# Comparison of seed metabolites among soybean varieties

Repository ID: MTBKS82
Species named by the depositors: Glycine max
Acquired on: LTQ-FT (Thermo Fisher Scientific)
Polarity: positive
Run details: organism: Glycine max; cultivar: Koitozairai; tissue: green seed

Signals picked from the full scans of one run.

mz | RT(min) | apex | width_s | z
235.181 | 0.83 | 1.0e4 | 21 | -
235.180 | 0.97 | 1.1e4 | 36 | 1
380.032 | 1.29 | 7.0e3 | 13 | -
235.181 | 1.63 | 8.9e3 | 26 | -
1118.725 | 4.52 | 8.8e3 | 40 | 1
810.416 | 4.57 | 1.2e4 | 37 | 2
376.038 | 4.57 | 7.2e3 | 44 | 1
609.281 | 4.98 | 2.1e4 | 69 | -
192.062 | 4.98 | 9.1e3 | 15 | -
197.041 | 5.01 | 1.4e4 | 16 | -
562.839 | 5.01 | 1.0e4 | 30 | -
266.017 | 5.01 | 9.9e3 | 11 | -
192.061 | 5.01 | 9.8e3 | 17 | -
562.337 | 5.01 | 9.1e3 | 35 | -
265.016 | 5.04 | 1.5e4 | 22 | -
197.041 | 5.07 | 1.1e4 | 10 | -
266.016 | 5.07 | 9.2e3 | 20 | -
1101.699 | 5.27 | 1.0e4 | 11 | 1
1139.654 | 5.45 | 3.3e4 | 31 | 1
710.655 | 5.64 | 3.4e4 | 15 | -
458.770 | 5.64 | 3.1e4 | 13 | -
374.809 | 5.64 | 2.2e4 | 11 | -
290.847 | 5.64 | 1.9e4 | 15 | -
542.731 | 5.64 | 1.5e4 | 13 | -
794.617 | 5.64 | 1.4e4 | 15 | -
544.730 | 5.64 | 1.3e4 | 15 | -
628.692 | 5.64 | 1.2e4 | 18 | -
626.693 | 5.64 | 1.2e4 | 15 | -
712.652 | 5.64 | 1.2e4 | 15 | -
796.614 | 5.64 | 1.1e4 | 13 | -
460.768 | 5.64 | 1.0e4 | 15 | -
962.539 | 5.64 | 9.3e3 | 13 | -
880.575 | 5.64 | 7.2e3 | 15 | -
878.577 | 5.64 | 7.1e3 | 13 | -
206.885 | 5.68 | 7.1e3 | 18 | -
476.162 | 5.83 | 1.8e4 | 9 | -
148.060 | 5.98 | 8.4e3 | 7 | -
564.236 | 6.10 | 1.3e4 | 7 | -
564.192 | 6.10 | 1.2e4 | 9 | -
564.214 | 6.13 | 9.7e4 | 9 | 1
